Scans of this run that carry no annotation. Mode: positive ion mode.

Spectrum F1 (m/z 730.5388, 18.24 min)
721.3014=2% 712.5790=7% 696.8849=2% 671.1810=5% 670.0732=5%
588.7786=4% 587.6492=5% 571.1979=4% 547.1179=20% 534.9435=2%
504.0647=5% 494.1044=83% 478.1667=3% 477.3047=2% 476.1677=100%
475.3793=5% 471.9706=4% 465.9108=3% 448.2387=4% 386.9610=7%
325.9657=3%

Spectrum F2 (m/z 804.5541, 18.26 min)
786.8145=4% 786.1520=100% 785.2150=27% 768.6563=6% 761.2081=4%
758.1714=7% 745.2597=20% 744.1189=13% 743.3116=4% 699.0665=5%
663.3849=6% 621.1779=8% 619.2282=74% 618.2627=7% 568.1437=37%
550.1965=33% 524.2773=6% 522.2432=5% 502.2060=4% 494.0891=10%
476.2236=47% 341.3559=5%

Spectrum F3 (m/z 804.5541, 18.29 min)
786.1036=100% 785.1749=47% 761.0171=4% 758.4688=6% 757.8641=13%
745.1326=21% 744.0919=16% 663.2542=12% 621.2611=13% 620.5484=10%
619.2455=90% 618.1886=5% 568.3226=29% 567.8149=13% 550.2895=44%
522.0305=7% 520.1081=6% 502.4444=9% 494.1387=12% 476.0975=46%
341.2965=8% 339.1001=4%

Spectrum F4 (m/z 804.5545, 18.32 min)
786.2349=91% 785.2287=40% 761.2094=7% 758.0790=7% 745.1953=16%
744.1307=22% 699.3350=4% 663.3300=14% 645.2355=6% 621.1151=4%
619.2729=100% 618.4482=9% 576.5010=3% 568.1727=25% 550.1119=34%
522.2686=4% 519.9425=8% 494.2609=18% 488.9040=3% 476.2004=42%
432.1375=3% 341.1757=3%

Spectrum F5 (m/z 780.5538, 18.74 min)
762.1888=15% 748.3154=13% 721.5527=6% 720.9177=33% 711.3876=6%
680.4977=10% 639.2070=100% 638.0157=27% 607.2195=15% 597.2028=11%
570.2670=5% 552.2211=12% 546.3560=11% 543.9414=25% 526.7040=9%
526.0703=81% 521.9949=25% 504.2291=16% 500.5046=6% 494.2668=58%
478.1430=8% 476.1974=73%

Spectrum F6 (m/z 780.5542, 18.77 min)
762.8856=7% 762.3687=19% 758.4834=7% 721.1691=29% 720.0899=12%
639.7891=14% 639.1093=89% 638.5068=12% 637.9556=12% 597.2228=30%
552.2170=8% 544.3211=12% 526.2278=90% 525.6994=13% 520.2104=11%
516.2959=7% 498.4481=8% 494.1257=100% 476.2474=79% 450.3194=29%
424.0768=11% 343.1727=7%

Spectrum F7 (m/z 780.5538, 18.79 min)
762.3090=7% 721.3592=10% 720.1219=16% 719.3643=13% 663.1561=6%
639.2076=55% 638.6592=23% 597.3662=27% 552.2776=6% 550.7257=5%
544.1848=18% 526.1417=100% 517.8359=12% 500.3872=5% 499.8665=7%
494.1737=56% 491.9539=4% 478.3153=5% 476.1192=56% 450.1520=14%
362.0006=6% 311.0090=5%

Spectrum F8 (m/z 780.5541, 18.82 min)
762.9640=10% 761.2152=5% 721.1142=24% 720.1572=33% 639.1174=96%
638.1703=16% 597.0671=11% 596.1201=8% 552.0802=8% 544.1512=25%
526.2551=100% 522.2012=7% 504.3118=10% 498.4196=6% 497.8486=7%
494.1384=36% 478.1713=7% 476.1489=53% 450.0088=8% 417.0603=9%
341.3452=6% 297.2565=6%

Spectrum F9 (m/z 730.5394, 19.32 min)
712.0272=4% 684.3210=2% 671.1272=14% 589.2817=9% 588.3192=3%
576.1572=2% 547.2733=25% 523.3679=6% 522.0155=6% 520.2595=4%
519.2325=4% 504.3703=11% 496.1327=16% 494.0913=95% 491.8790=16%
478.1593=21% 476.1470=100% 474.2164=21% 468.1875=10% 461.0705=4%
450.0281=5% 448.1768=3%

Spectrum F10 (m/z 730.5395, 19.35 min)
712.2377=10% 687.3003=14% 547.2349=13% 520.1176=23% 504.4562=9%
502.0620=7% 496.3439=9% 494.6769=2% 494.0676=84% 491.8756=6%
478.1125=11% 476.0918=100% 474.0930=23% 468.1201=9% 450.0763=12%
446.9226=5% 422.0469=3% 405.1250=3% 282.9487=4%

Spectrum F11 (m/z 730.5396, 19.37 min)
712.3887=2% 684.2259=3% 606.9873=2% 588.6858=4% 547.2102=18%
522.1196=9% 504.0386=5% 502.1882=6% 496.5509=2% 495.9778=8%
494.0743=77% 491.8876=9% 489.2616=2% 478.0449=7% 476.0781=100%
474.2359=11% 450.2439=10% 448.3229=8%

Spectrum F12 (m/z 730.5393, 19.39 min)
699.7571=3% 684.8929=3% 680.5993=22% 598.1807=3% 595.2393=6%
589.0083=5% 547.2118=20% 519.9821=8% 504.4379=4% 502.2439=10%
495.8637=5% 494.1819=88% 492.1104=8% 478.0684=18% 476.1425=100%
474.1833=15% 468.3214=10% 464.5216=3% 450.0038=6% 361.0784=3%
311.1832=3% 217.2250=3%

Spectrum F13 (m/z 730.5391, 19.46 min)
720.8662=3% 712.6628=3% 696.4278=6% 680.6533=13% 670.9538=3%
643.1036=3% 547.3337=12% 523.3154=5% 522.1295=3% 520.3720=7%
502.3443=8% 496.2413=12% 494.1219=75% 492.1070=13% 478.2008=17%
476.2375=100% 474.0895=14% 468.1003=3% 419.9957=3% 419.2394=4%
342.2193=7% 311.0577=3%

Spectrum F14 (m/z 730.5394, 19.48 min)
712.6911=4% 680.8414=29% 680.2135=9% 669.8279=2% 589.3362=6%
547.8121=4% 547.1710=18% 520.0743=12% 502.2220=9% 495.9935=17%
494.0529=70% 492.6503=4% 491.8965=4% 478.1971=20% 477.0980=6%
476.1213=100% 474.1802=24% 468.0811=4% 450.0960=3% 421.7479=2%
236.9346=5%

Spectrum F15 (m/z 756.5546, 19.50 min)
737.0516=5% 697.5059=3% 696.9547=5% 696.2502=5% 669.0257=3%
640.9952=5% 615.2000=3% 614.0461=3% 611.7808=4% 573.1446=12%
549.2682=7% 522.2807=10% 520.0676=44% 504.2163=25% 502.1151=80%
494.3023=39% 493.6969=3% 492.1119=4% 476.1700=100% 474.4500=3%
473.9373=5% 467.8856=4%

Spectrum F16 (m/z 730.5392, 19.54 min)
694.3810=3% 680.5927=100% 679.8963=12% 671.0404=7% 603.3836=4%
547.3965=20% 519.9832=7% 504.2084=8% 496.0687=24% 494.1254=45%
492.3290=15% 491.7597=3% 489.9712=3% 478.2066=18% 476.1235=73%
474.1367=17% 468.2414=8% 455.9782=4% 450.0968=10% 410.9308=4%
355.0292=3% 236.9147=23%

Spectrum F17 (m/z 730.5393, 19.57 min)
686.9349=3% 681.0511=6% 680.5431=100% 658.4694=2% 600.9780=3%
547.2938=8% 522.3059=7% 502.0445=5% 496.1292=6% 494.0433=45%
491.9909=7% 478.2418=22% 476.1317=65% 474.2159=10% 467.9471=5%
310.8825=3% 236.9913=15%

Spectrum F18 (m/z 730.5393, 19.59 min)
711.3495=2% 680.6798=100% 680.0797=18% 670.9417=3% 667.4067=4%
607.3060=2% 520.4033=4% 504.2321=8% 502.1982=5% 496.0796=10%
494.1053=39% 492.3932=5% 491.7038=2% 478.2259=13% 477.1380=2%
476.0907=47% 474.2330=18% 337.1884=4% 311.0458=4% 266.8557=3%
236.8999=15%

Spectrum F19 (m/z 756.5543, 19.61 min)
712.9446=9% 698.3630=5% 697.0138=22% 669.0079=8% 615.3955=10%
604.4538=6% 573.2248=18% 549.1677=6% 528.3440=6% 522.2728=26%
520.1271=52% 504.2017=40% 502.0523=77% 494.0984=100% 492.1230=16%
476.1622=80% 474.3297=23% 473.6537=7% 467.8669=6% 455.2832=11%
450.2465=16% 377.1040=5%

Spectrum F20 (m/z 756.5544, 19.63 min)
697.4006=4% 669.3276=5% 660.3381=8% 629.2507=8% 628.2533=3%
627.3873=3% 615.2480=14% 614.2909=3% 605.8290=4% 573.2335=18%
549.4685=5% 522.0656=19% 520.1541=41% 504.2117=23% 502.1199=52%
496.1309=4% 494.0600=35% 492.2579=3% 478.2127=4% 476.1299=100%
474.1055=27% 420.0187=3%

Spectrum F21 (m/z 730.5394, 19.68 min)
712.6321=3% 711.8443=2% 687.4755=2% 680.6387=100% 671.2805=3%
547.3050=7% 496.2051=7% 494.1259=18% 492.2849=7% 478.2455=17%
476.1043=33% 474.1262=14% 468.1978=3% 450.2451=4% 448.1811=6%
311.0050=6% 236.8705=25%

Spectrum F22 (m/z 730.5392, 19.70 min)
686.0849=4% 680.6118=100% 679.9265=3% 589.2905=3% 547.3366=4%
522.2350=5% 504.2057=3% 502.2892=4% 496.0914=8% 494.0690=18%
492.0154=8% 478.2801=9% 476.2435=16% 474.3054=4% 473.7911=4%
385.0038=4% 236.9997=18%

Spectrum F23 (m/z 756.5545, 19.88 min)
738.1893=7% 734.7145=5% 733.8003=7% 697.0612=27% 695.9821=7%
615.1265=18% 613.4836=8% 573.3478=15% 522.5246=6% 520.0504=47%
518.1879=6% 504.1855=31% 502.6081=8% 502.1049=100% 500.3904=12%
499.8766=7% 496.2542=6% 494.1799=63% 476.2303=78% 474.1513=26%
468.3807=6% 414.8861=7%

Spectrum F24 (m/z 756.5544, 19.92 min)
720.3427=15% 713.2097=16% 696.9805=74% 615.3375=33% 573.4953=20%
572.9379=70% 528.3970=17% 522.0563=33% 520.2229=49% 519.5082=30%
517.7677=16% 504.1375=42% 502.2238=100% 500.2761=20% 495.9566=17%
494.2068=83% 493.5168=13% 492.1010=27% 478.3327=19% 476.1478=94%
473.9601=49% 470.2244=18%

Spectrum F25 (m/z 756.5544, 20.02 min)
737.7637=16% 697.2088=16% 696.3892=22% 630.1388=31% 616.0023=18%
615.2233=75% 614.4299=14% 599.4239=13% 573.1237=23% 522.2755=52%
520.2170=35% 519.6242=16% 518.2087=17% 504.3310=74% 502.1171=86%
500.1501=41% 496.1727=23% 494.2740=32% 492.0721=64% 478.0414=22%
476.3022=100% 474.1704=88%

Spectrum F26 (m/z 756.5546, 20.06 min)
697.0950=14% 696.1750=18% 615.3820=65% 614.8480=27% 613.5814=13%
573.4343=21% 549.2206=8% 542.8603=14% 522.1447=55% 519.8465=25%
518.1948=12% 504.1220=100% 502.1555=28% 500.2184=38% 496.2502=39%
494.1595=24% 491.9904=53% 478.1031=47% 476.2709=52% 475.2119=7%
474.1520=94% 313.3200=11%

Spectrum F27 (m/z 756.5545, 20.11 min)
737.3391=11% 697.3151=22% 675.1227=7% 615.1854=100% 614.4855=15%
613.8063=12% 573.2867=52% 528.4860=8% 522.0965=70% 520.0142=32%
504.1064=96% 502.0854=48% 500.2000=48% 496.2975=10% 495.3599=6%
494.1162=36% 492.1118=41% 491.5299=9% 478.2126=9% 476.2646=30%
474.2284=73% 351.0474=14%

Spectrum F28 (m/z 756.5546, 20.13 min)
738.2173=8% 737.6940=13% 724.1518=7% 658.3536=5% 615.0738=100%
613.9283=14% 573.1664=27% 572.5320=16% 521.9500=24% 520.4379=19%
518.2332=11% 504.2410=98% 502.2339=25% 500.5239=12% 499.9034=10%
496.3647=23% 494.1948=13% 492.0936=39% 478.3270=30% 475.9973=12%
474.2545=56% 445.4894=5%

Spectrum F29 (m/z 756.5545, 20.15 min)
738.5322=4% 713.4662=7% 697.4935=8% 669.7113=7% 633.3864=8%
615.1803=82% 614.2189=11% 600.4962=4% 573.2596=13% 572.4797=7%
522.1816=28% 519.9208=13% 518.1006=17% 506.3316=4% 504.2973=100%
500.0922=30% 496.1240=30% 494.1653=13% 492.0157=43% 478.3088=14%
475.9907=14% 474.1070=59%

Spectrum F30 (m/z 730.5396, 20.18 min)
711.9712=4% 680.8591=100% 680.3223=36% 666.8772=5% 589.3646=30%
561.3997=5% 547.1724=22% 546.3912=6% 496.2206=32% 494.1128=20%
492.1420=27% 478.1419=55% 476.4528=5% 475.9455=4% 474.0992=74%
425.2967=2% 370.8145=3% 302.9836=2% 266.9519=3% 236.9927=29%

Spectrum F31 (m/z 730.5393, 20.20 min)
712.8239=3% 711.8722=3% 680.6470=100% 679.8657=8% 671.3691=4%
666.5560=3% 589.2230=20% 587.9692=2% 547.3448=10% 496.1715=34%
494.1413=7% 492.0004=17% 478.2234=31% 475.9784=8% 474.0946=44%
446.1823=2% 371.1058=2% 313.2411=2% 236.9166=29%

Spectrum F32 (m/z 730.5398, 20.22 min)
681.1101=9% 680.5889=100% 589.5531=4% 589.0423=9% 547.1992=8%
546.4104=2% 496.1682=24% 492.1517=13% 478.1672=37% 476.1330=3%
474.1563=42% 280.9890=2% 236.8946=21%

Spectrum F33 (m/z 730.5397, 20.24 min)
681.0607=8% 680.5534=100% 589.3297=14% 547.2279=7% 546.3276=3%
496.1644=20% 494.0595=4% 492.2036=11% 478.2005=24% 477.2083=3%
476.2084=4% 474.0761=26% 310.8911=2% 236.9010=19%

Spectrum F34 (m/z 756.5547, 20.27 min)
738.2996=4% 696.0929=7% 615.5579=31% 615.0344=100% 613.3050=7%
573.2635=32% 537.4142=4% 522.1841=50% 520.0524=16% 518.1727=16%
504.2112=68% 502.2023=22% 500.1911=57% 496.0257=14% 494.1797=13%
492.2493=22% 478.1011=15% 476.0883=5% 474.1101=56% 473.3759=5%
332.9687=3% 269.0419=4%

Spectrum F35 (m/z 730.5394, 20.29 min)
712.4530=2% 680.6049=100% 670.2552=2% 589.2120=8% 588.0424=3%
547.2510=6% 496.1144=20% 493.9921=5% 492.0764=14% 478.2860=24%
476.0526=5% 474.0438=33% 236.9432=22%

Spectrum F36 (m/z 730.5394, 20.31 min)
680.6120=100% 679.3765=5% 589.0913=17% 561.4500=2% 547.2393=6%
502.2655=2% 496.3375=8% 495.7545=3% 492.1898=10% 478.1422=14%
476.1651=3% 474.1199=20% 310.9964=3% 236.9366=20%

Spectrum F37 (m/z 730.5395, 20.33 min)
680.6300=100% 589.2357=11% 547.2104=3% 546.4023=4% 496.1612=9%
492.0729=15% 478.1214=21% 476.0438=3% 474.2096=22% 458.8202=2%
310.9283=3% 236.9363=21%

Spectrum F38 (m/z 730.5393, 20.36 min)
712.3967=3% 680.6041=100% 589.2748=7% 496.0777=8% 492.0670=17%
478.2942=21% 476.1857=3% 474.1666=18% 237.0201=19%

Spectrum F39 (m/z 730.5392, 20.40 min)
681.1939=4% 680.5947=100% 679.7610=3% 595.0232=2% 589.2330=6%
588.3725=4% 547.4816=3% 496.1479=9% 492.0008=15% 478.1649=17%
474.1768=22% 384.8923=2% 236.9617=27%

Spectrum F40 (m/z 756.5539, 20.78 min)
738.1641=6% 737.3518=4% 697.2693=11% 696.1481=33% 615.8930=4%
615.1136=100% 573.2460=17% 572.1619=4% 522.1244=28% 504.1292=27%
500.2020=48% 496.0641=20% 494.0719=3% 492.0704=7% 478.3393=16%
477.8162=3% 475.9692=4% 474.1067=54% 428.3927=4% 379.0606=6%
363.2352=4% 269.2402=5%

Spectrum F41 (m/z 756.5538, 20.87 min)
737.6225=8% 712.4698=7% 697.3185=100% 696.3941=38% 625.1667=4%
615.1399=7% 573.4548=9% 572.2870=5% 571.1144=6% 521.9108=13%
517.8729=3% 504.2896=9% 500.0234=26% 496.1347=20% 492.1564=6%
478.2828=42% 474.1988=30% 339.3589=6%

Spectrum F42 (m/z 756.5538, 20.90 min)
697.1755=100% 695.8853=38% 615.1816=26% 573.2850=24% 572.3738=4%
571.5909=6% 522.3669=4% 503.9151=10% 502.4066=11% 496.0087=7%
491.9246=18% 478.2912=19% 474.1936=5% 468.2030=3% 422.0546=3%
412.0301=8% 313.1361=11% 287.0467=2% 268.8448=7%

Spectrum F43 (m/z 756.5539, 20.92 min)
738.3740=3% 727.6068=2% 697.1550=100% 696.2108=43% 615.9470=3%
615.2466=44% 614.2928=2% 573.4041=50% 572.1996=2% 551.2225=2%
527.2755=3% 522.1509=5% 520.2023=2% 518.1610=6% 504.2518=9%
500.1169=27% 496.0453=9% 492.0686=6% 478.2690=15% 474.2491=9%
463.2794=7% 422.1644=4%

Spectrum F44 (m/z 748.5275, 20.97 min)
730.2623=12% 390.1049=100% 388.2003=7% 359.0892=14% 292.1683=8%

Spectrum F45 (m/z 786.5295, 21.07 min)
743.2475=31% 688.2887=5% 645.4979=16% 601.2794=100% 521.8578=6%
404.2796=5% 352.0833=2% 341.1260=3% 339.1162=5% 297.2163=5%

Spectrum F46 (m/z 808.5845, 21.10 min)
790.0555=8% 789.1959=7% 770.3642=10% 749.3301=11% 674.3624=10%
667.3510=41% 625.2222=36% 570.2132=36% 554.0201=16% 552.4630=13%
544.2415=67% 534.5383=7% 527.9059=36% 526.1664=100% 522.7059=7%
522.2057=61% 520.1689=21% 504.3583=62% 502.5262=9% 497.2506=7%
494.1494=18% 476.2107=9%

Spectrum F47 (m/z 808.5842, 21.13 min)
790.7688=17% 778.7864=6% 721.3762=13% 667.2935=21% 634.8735=5%
581.7318=8% 580.5164=9% 570.1688=35% 552.1762=21% 544.2642=46%
543.6069=10% 528.2588=11% 526.2780=76% 522.1452=29% 504.0818=100%
480.3507=10% 479.1903=15% 478.3190=13% 476.1131=5% 468.1237=7%
339.3105=11% 283.1568=7%

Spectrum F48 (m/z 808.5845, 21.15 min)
790.5876=7% 789.4213=4% 749.1676=8% 689.6655=5% 667.5402=13%
666.8981=26% 625.1584=11% 570.2338=20% 552.0467=12% 545.9494=4%
544.2286=18% 528.2168=11% 526.2162=100% 522.2044=84% 521.4518=4%
504.1946=58% 496.1549=4% 478.0701=35% 476.6687=9% 393.1237=5%
383.9612=4% 339.1931=8%

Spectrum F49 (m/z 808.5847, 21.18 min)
789.6394=7% 770.3814=5% 728.4120=5% 667.7987=7% 667.2721=15%
625.6202=5% 570.2050=7% 554.1207=11% 551.9597=3% 544.1319=35%
528.1152=4% 526.1974=74% 522.1448=78% 520.2501=4% 504.8289=5%
504.2488=100% 496.3362=3% 481.3248=4% 478.2053=14% 476.1313=6%
445.2977=6% 341.2113=4%

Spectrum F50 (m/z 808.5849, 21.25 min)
776.0577=3% 749.1847=2% 667.2268=8% 625.2524=8% 623.2696=3%
570.1212=20% 554.4673=5% 552.1567=9% 544.0514=8% 528.0821=5%
526.2355=100% 522.1385=39% 520.3145=4% 504.1504=56% 502.1673=6%
494.3039=2% 478.4172=11% 477.7420=9% 422.0781=2% 386.0567=2%
339.0555=2% 321.2384=3%

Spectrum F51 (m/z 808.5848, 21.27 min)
754.2527=2% 740.3430=2% 720.9757=2% 690.0516=2% 667.3378=6%
665.9011=6% 625.3294=15% 570.1271=17% 552.3478=23% 544.0995=30%
528.2350=2% 526.1513=100% 522.1794=66% 504.1545=50% 497.4903=3%
494.3575=5% 478.3032=18% 448.1864=3%

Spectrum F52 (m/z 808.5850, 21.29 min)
790.1307=3% 705.3481=3% 690.2401=11% 667.5909=3% 667.0698=3%
625.3178=17% 623.2809=2% 570.1380=22% 552.2792=8% 551.5948=3%
547.2399=5% 544.1094=16% 526.6789=3% 526.1738=100% 522.2627=44%
504.1404=46% 502.2819=5% 496.2557=5% 478.7234=2% 478.1298=18%
444.8889=3% 351.3003=2%

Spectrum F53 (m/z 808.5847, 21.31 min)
789.9294=3% 755.0858=5% 667.3013=5% 633.9253=2% 625.1667=4%
623.3788=4% 570.0311=18% 552.2686=8% 551.7057=11% 544.6966=5%
544.0313=11% 526.2382=75% 522.1839=100% 521.4609=3% 504.2485=53%
478.1797=17% 476.2582=4% 448.2811=4%

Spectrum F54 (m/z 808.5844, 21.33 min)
790.7054=4% 763.9086=5% 749.2667=9% 706.5168=8% 691.0922=9%
667.1371=4% 625.1885=14% 623.1000=3% 601.4044=6% 570.7917=4%
570.0482=21% 552.0720=18% 544.1792=14% 526.1954=90% 522.2031=93%
504.2143=100% 502.0557=3% 496.0882=11% 478.2111=30% 476.1826=6%
445.2217=6% 356.8008=3%

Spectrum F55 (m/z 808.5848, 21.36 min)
790.0616=8% 749.1741=9% 710.0428=5% 669.3510=6% 667.3921=8%
666.7222=8% 625.4588=12% 570.2495=10% 552.3779=15% 544.2139=37%
526.2077=100% 525.6796=15% 522.1725=88% 520.1844=7% 504.1194=71%
497.3794=6% 496.0842=8% 478.2175=23% 419.6931=6% 352.3663=8%
339.2662=6% 269.1476=6%

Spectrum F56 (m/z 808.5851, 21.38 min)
790.3815=5% 745.0101=3% 690.2551=5% 667.3285=6% 666.2816=2%
625.0913=4% 570.0650=19% 552.0849=13% 546.1405=3% 544.0029=22%
528.1237=4% 526.1339=100% 522.2144=81% 504.2267=57% 496.1654=4%
478.1258=11% 339.0685=2%

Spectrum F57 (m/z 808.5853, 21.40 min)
762.3289=4% 748.6981=4% 690.4171=9% 667.2832=6% 625.2693=24%
623.2789=3% 570.6230=8% 570.0313=3% 552.0050=11% 545.9650=3%
544.1121=13% 526.1871=100% 522.1963=80% 504.1862=58% 496.1384=8%
494.3103=6% 477.9951=6% 456.3472=2% 430.3507=4% 350.2739=4%
339.2484=5% 295.0993=4%

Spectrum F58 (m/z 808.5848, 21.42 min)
690.9770=18% 690.1567=4% 625.8144=5% 625.2437=14% 623.3243=3%
578.2129=3% 570.2675=12% 554.4308=3% 552.2216=24% 548.4500=3%
543.9385=10% 526.7166=9% 526.1130=100% 522.0750=85% 521.2675=4%
504.1742=45% 495.9426=7% 489.8331=7% 478.2841=37% 422.3014=6%
392.8224=4% 339.1641=7%

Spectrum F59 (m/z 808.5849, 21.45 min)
764.1007=8% 762.5321=4% 691.0217=4% 667.1628=5% 625.1401=10%
621.9986=4% 575.2531=4% 570.2585=29% 552.2428=22% 551.1793=3%
544.1278=23% 526.3276=100% 523.1639=5% 522.1262=72% 504.1881=93%
496.1382=24% 478.0935=11% 476.2844=3% 471.4612=9% 444.8985=4%
422.2236=5% 339.0994=20%

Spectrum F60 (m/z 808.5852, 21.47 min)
790.6272=5% 790.0558=7% 762.3791=3% 749.0428=7% 732.2651=2%
691.6542=5% 690.1871=10% 666.3577=4% 625.1777=16% 570.1658=16%
552.4766=6% 551.9477=18% 546.3279=2% 544.1153=28% 526.1646=100%
522.1943=83% 504.1370=65% 496.0446=20% 478.4294=13% 463.2792=2%
445.1537=3%

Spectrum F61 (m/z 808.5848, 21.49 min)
790.2781=11% 762.4473=5% 729.5311=4% 707.3810=5% 690.9873=6%
689.6653=7% 667.0755=7% 625.6927=8% 625.1589=19% 623.1846=8%
570.1948=30% 552.2598=15% 544.1217=11% 526.2602=100% 525.7352=12%
522.1415=92% 504.1908=86% 496.2295=28% 478.0238=37% 450.3271=4%
433.3214=5% 338.9155=10%

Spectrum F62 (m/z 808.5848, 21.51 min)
790.4330=2% 691.2523=5% 690.3607=5% 689.3666=8% 666.9321=3%
625.2504=10% 609.3408=6% 600.9438=4% 570.6504=4% 569.9708=21%
552.1382=35% 544.1601=15% 526.1893=100% 522.1179=57% 504.1990=59%
496.0910=13% 478.6804=4% 477.9666=10% 467.9067=4% 447.6946=8%
339.1526=2% 271.1452=2%

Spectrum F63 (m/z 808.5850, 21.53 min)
790.4956=2% 744.8616=2% 691.0982=6% 689.7687=5% 667.7335=3%
667.0183=8% 625.2617=12% 591.8881=3% 570.1491=5% 552.1758=35%
543.9686=38% 526.1392=100% 522.2203=59% 504.1128=61% 502.1783=2%
496.2526=5% 478.2437=23% 355.0511=3% 339.1980=5%

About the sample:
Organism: Homo sapiens
Preparation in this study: Lipid extraction from cultured fibroblasts; lipidomics by LC-MS.
Material: fibroblast cells
Treatment: human cytomegalovirus infection
Title: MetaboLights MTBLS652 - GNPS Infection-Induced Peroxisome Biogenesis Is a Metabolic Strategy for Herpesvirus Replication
